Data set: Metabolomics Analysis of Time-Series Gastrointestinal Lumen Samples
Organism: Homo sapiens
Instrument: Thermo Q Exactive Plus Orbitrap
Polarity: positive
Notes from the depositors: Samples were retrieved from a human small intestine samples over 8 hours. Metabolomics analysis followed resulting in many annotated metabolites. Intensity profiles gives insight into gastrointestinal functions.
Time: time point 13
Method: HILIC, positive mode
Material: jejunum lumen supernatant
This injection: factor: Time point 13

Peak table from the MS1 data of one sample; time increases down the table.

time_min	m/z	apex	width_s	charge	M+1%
4.80	214.106	5.0e5	17	-	-
4.81	358.259	2.8e6	5	1	26
4.81	347.125	1.0e6	3	-	-
4.81	655.278	9.2e5	3	1	21
4.81	101.079	6.4e5	29	-	-
4.81	80.050	4.7e5	6	-	-
4.81	151.097	4.3e5	2	-	-
4.81	491.228	4.2e5	6	-	-
4.81	208.097	4.2e5	4	-	-
4.82	94.317	6.2e5	2	-	-
4.82	176.129	6.1e5	3	-	-
4.82	93.814	5.1e5	3	-	-
4.82	88.076	2.8e6	5	-	-
4.82	286.275	1.8e6	2	-	-
4.82	257.114	1.6e6	5	-	-
4.82	310.202	9.9e5	5	1	17
4.82	214.032	6.4e5	20	-	-
4.82	274.275	4.8e5	24	-	-
4.82	268.264	3.8e5	2	-	-
4.83	178.123	1.0e6	4	-	-
4.83	180.102	7.5e5	5	-	-
4.83	229.119	6.2e5	4	-	-
4.84	135.102	5.8e5	4	-	-
4.84	656.374	5.1e5	3	-	-
4.84	488.278	4.1e5	2	-	-
4.84	248.140	4.1e5	4	-	-
4.87	91.054	2.6e6	2	1	14
4.87	481.364	4.1e5	11	-	-
4.87	450.488	6.4e5	2	-	-
4.87	356.244	4.6e5	5	-	-
4.88	131.086	1.1e6	4	-	-
4.88	93.070	8.8e5	3	-	-
4.88	143.086	6.2e5	4	-	-
4.88	214.145	5.0e5	8	-	-
4.88	881.626	4.9e5	4	-	-
4.88	177.128	4.6e5	2	-	-
4.88	143.118	4.2e5	2	-	-
4.88	119.069	4.1e5	8	-	-
4.88	103.573	2.9e6	5	-	-
4.88	105.070	2.7e6	3	-	-
4.88	339.269	2.5e6	5	-	-
4.88	103.575	1.7e6	5	-	-
4.88	119.086	1.3e6	4	-	-
4.88	108.326	1.3e6	5	-	-
4.88	379.296	1.2e6	2	-	-
4.88	116.835	9.8e5	5	-	-
4.88	201.164	9.2e5	5	-	-
4.88	107.086	8.8e5	3	-	-
4.88	117.070	8.5e5	4	-	-
4.88	108.329	8.2e5	5	-	-
4.88	116.837	5.9e5	5	-	-
4.88	321.258	5.7e5	5	-	-
4.88	141.070	5.7e5	2	-	-
4.89	108.078	2.9e6	5	-	-
4.89	133.101	1.1e6	3	-	-
4.89	103.824	9.4e5	5	-	-
4.89	450.380	6.2e5	3	-	-
4.89	147.117	5.8e5	4	-	-
4.89	103.826	5.1e5	5	-	-
4.89	493.364	4.8e5	2	-	-
4.89	103.054	4.7e5	4	-	-
4.90	115.055	1.0e6	3	-	-
4.90	304.178	8.9e5	3	-	-
4.90	79.054	8.7e5	4	-	-
4.90	159.117	6.7e5	4	-	-
4.90	121.101	4.8e5	3	-	-
4.90	161.133	4.4e5	4	-	-
4.91	77.039	2.1e6	14	-	-
4.91	145.102	8.7e5	6	-	-
4.91	340.272	7.4e5	5	-	-
4.91	95.086	5.5e5	3	-	-
4.91	81.070	5.1e5	4	-	-
4.91	215.180	4.4e5	4	-	-
4.91	472.304	1.8e6	9	1	35
4.91	95.049	5.7e5	29	-	-
4.93	214.035	5.8e5	6	-	-
4.94	252.087	5.8e5	2	-	-
4.94	208.097	5.7e5	4	-	-
4.94	236.129	4.3e5	2	-	-
4.94	430.296	2.0e6	4	1	22
4.94	367.130	1.3e6	10	-	-
4.94	381.312	1.1e6	2	-	-
4.94	506.331	4.4e5	2	-	-
4.94	226.181	4.4e5	4	-	-
4.96	116.107	4.0e5	4	-	-
4.97	214.106	3.9e5	4	-	-
4.97	77.039	1.9e6	6	1	7
4.97	433.349	4.2e5	4	-	-
4.98	112.832	1.2e6	4	-	-
4.98	494.360	7.9e5	10	-	-
4.98	145.101	7.8e5	4	-	-
4.98	117.070	6.2e5	4	-	-
4.98	321.258	5.8e5	3	-	-
4.98	169.101	4.7e5	2	-	-
4.98	414.456	3.8e5	4	-	-
4.99	112.829	1.9e6	4	-	-
4.99	128.062	1.3e6	4	-	-
4.99	194.118	1.2e6	6	-	-
4.99	129.070	9.5e5	3	-	-
4.99	155.086	5.9e5	2	-	-
4.99	143.086	5.5e5	3	-	-
4.99	141.070	4.7e5	4	-	-
5.00	380.300	1.8e6	5	-	-
5.00	828.611	5.0e5	2	-	-
5.00	117.055	4.1e5	4	-	-
5.01	286.202	7.1e5	3	-	-
5.01	206.118	6.5e5	5	-	-
5.01	214.033	5.7e5	4	-	-
5.01	296.135	4.1e5	5	-	-
5.02	201.124	5.3e5	3	-	-
5.03	118.123	6.2e5	4	-	-
5.03	279.108	4.9e5	4	-	-
5.03	216.102	2.4e6	5	1	14
5.03	111.056	6.4e5	3	-	-
5.03	246.113	5.9e5	4	-	-
5.04	152.107	2.9e6	8	1	11
5.04	230.118	1.9e6	25	-	-
5.04	88.112	1.1e6	3	-	-
5.04	180.102	1.1e6	6	-	-
5.04	214.150	5.8e5	2	-	-
5.04	240.160	4.9e5	4	-	-
5.05	146.981	1.1e6	22	-	-
5.05	254.124	6.5e5	4	-	-
5.05	223.054	5.9e5	4	-	-
5.05	237.097	5.9e5	3	-	-
5.05	225.070	5.1e5	5	-	-
5.06	118.065	2.9e6	4	-	-
5.06	192.066	1.6e6	3	1	13
5.06	335.172	8.3e5	5	-	-
5.07	377.281	1.0e6	3	1	23
5.07	134.081	8.1e5	4	-	-
5.07	203.140	7.6e5	4	-	-
5.07	135.102	6.1e5	30	-	-
5.07	151.097	5.3e5	30	-	-
5.07	214.030	5.0e5	3	-	-
5.08	310.202	2.0e6	3	1	19
5.08	456.333	1.2e6	3	1	26
5.08	123.100	6.8e5	20	-	-
5.08	208.134	5.0e5	6	-	-
5.08	113.731	4.2e5	3	-	-
5.09	172.120	1.6e6	4	-	-
5.09	228.123	1.2e6	3	-	-
5.09	289.048	6.7e5	4	-	-
5.09	136.049	6.4e5	4	-	-
5.09	116.079	4.7e5	3	-	-
5.10	118.082	1.5e6	4	-	-
5.10	175.139	6.2e5	4	-	-
5.11	231.142	6.7e5	3	-	-
5.11	171.150	4.0e5	21	-	-
5.12	166.123	2.7e6	4	1	10
5.12	60.045	1.3e6	20	-	-
5.12	204.102	1.3e6	4	-	-
5.13	566.401	2.3e6	5	1	37
5.13	88.112	1.7e6	8	-	-
5.13	190.087	1.2e6	6	1	14
5.13	386.291	2.0e6	3	1	20
5.13	104.071	5.5e5	3	-	-
5.13	220.120	4.9e5	4	-	-
5.14	234.136	7.2e5	4	-	-
5.14	215.103	6.7e5	4	-	-
5.14	192.102	4.6e5	5	-	-
5.15	166.087	1.6e6	5	1	12
5.15	624.443	4.4e5	2	1	37
5.15	430.317	3.9e5	2	-	-
5.16	384.275	2.3e6	3	1	24
5.16	621.424	1.1e6	3	1	32
5.16	330.228	1.1e6	3	1	15
5.16	111.056	8.8e5	17	-	-
5.16	214.147	6.7e5	12	-	-
5.16	427.256	5.7e5	3	-	-
5.16	512.269	4.5e5	3	-	-
5.17	102.128	2.5e6	11	-	-
5.17	553.423	2.3e6	3	1	33
5.17	472.343	1.8e6	3	1	37
5.17	490.354	1.4e6	3	1	36
5.17	454.333	4.7e5	3	1	32
5.17	128.082	3.8e5	3	-	-
5.18	88.076	2.9e6	9	-	-
5.18	60.045	1.1e6	4	-	-
5.19	144.983	2.4e6	38	1	5
5.19	125.079	2.1e6	6	1	3
5.19	136.076	2.0e6	3	-	-
5.19	506.348	4.1e5	3	1	32
5.20	88.112	1.5e6	1	-	-
5.20	188.071	5.4e5	4	-	-
5.20	209.129	5.4e5	4	-	-
5.20	551.407	4.4e5	3	1	35
5.21	141.001	2.7e6	36	-	-
5.21	102.128	2.3e6	4	-	-
5.21	515.316	1.3e6	4	1	31
5.21	228.197	4.0e5	13	-	-
5.21	699.286	1.4e6	3	1	41
5.21	254.124	7.2e5	6	-	-
5.21	543.347	6.1e5	4	1	38
5.21	392.255	4.6e5	3	-	-
5.21	520.271	4.1e5	4	1	27
5.22	465.333	1.6e6	4	1	29
5.22	84.081	1.2e6	30	1	9
5.22	100.112	6.9e5	3	-	-
5.22	493.365	5.4e5	5	1	31
